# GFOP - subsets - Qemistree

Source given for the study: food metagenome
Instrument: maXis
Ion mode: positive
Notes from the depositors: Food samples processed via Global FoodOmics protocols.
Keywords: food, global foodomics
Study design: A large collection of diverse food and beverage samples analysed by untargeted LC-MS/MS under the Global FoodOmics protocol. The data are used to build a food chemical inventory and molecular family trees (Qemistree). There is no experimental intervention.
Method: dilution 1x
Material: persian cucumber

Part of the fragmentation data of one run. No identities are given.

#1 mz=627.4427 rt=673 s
    625.0297  147
    624.0367  999
    621.4167  142
    563.3836  161
    505.3262  99
    496.3356  117
    447.2925  163
    409.7701  147
    409.2694  148
    389.2502  120

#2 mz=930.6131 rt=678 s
    930.6175  999
    928.6335  38
    928.1447  45
    823.5562  31
    707.4523  64
    649.4054  34
    591.3696  51
    475.2826  49
    200.1165  32
    87.0458  42

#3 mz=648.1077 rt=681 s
    648.1080  999
    563.3802  60
    467.3058  46

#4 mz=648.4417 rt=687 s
    648.4402  999
    632.4128  21
    632.0923  27
    621.4233  48
    467.3170  27
    447.2966  35
    409.2646  34
    389.2536  26
    380.2437  34
    351.2282  26

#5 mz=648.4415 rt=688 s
    648.4407  999
    621.4100  20
    563.3782  23
    467.8090  18
    467.3074  26
    447.2856  26
    409.2661  25
    389.2643  23
    380.7494  22
    175.1316  17

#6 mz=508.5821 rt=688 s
    508.5846  999
    270.3140  29
    203.0491  44

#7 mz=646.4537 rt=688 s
    621.4193  716
    563.3715  699
    505.3365  549
    467.8046  527
    467.3161  949
    447.2947  999
    438.2866  821
    409.2678  777
    389.2520  871
    186.1255  627

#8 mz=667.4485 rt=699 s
    667.4518  999
    652.1177  41
    563.3765  29
    475.2872  44
    467.3110  59
    447.2908  48
    438.2874  29
    380.2416  37
    371.2507  30
    351.2178  33

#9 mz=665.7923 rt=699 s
    663.4756  700
    651.7582  834
    591.3704  779
    563.3875  763
    510.3327  692
    505.3402  865
    475.2915  865
    423.2648  865
    186.1284  747
    158.9637  999

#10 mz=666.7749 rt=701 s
    666.7709  999
    651.7818  103
    651.4347  72
    621.4199  58
    563.3793  77
    533.3197  73
    496.3342  115
    467.3035  56
    389.2467  69
    175.1305  53

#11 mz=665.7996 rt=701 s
    652.1094  609
    651.7608  884
    651.4409  789
    563.3837  679
    533.3322  729
    475.2833  764
    467.3087  714
    438.8027  639
    409.2681  869
    136.0613  999

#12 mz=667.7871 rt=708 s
    667.7867  999
    651.4393  26
    505.3329  36
    497.2736  25
    496.2700  36
    467.8168  32
    467.3040  40
    447.2932  54
    313.2031  28
    158.9611  37
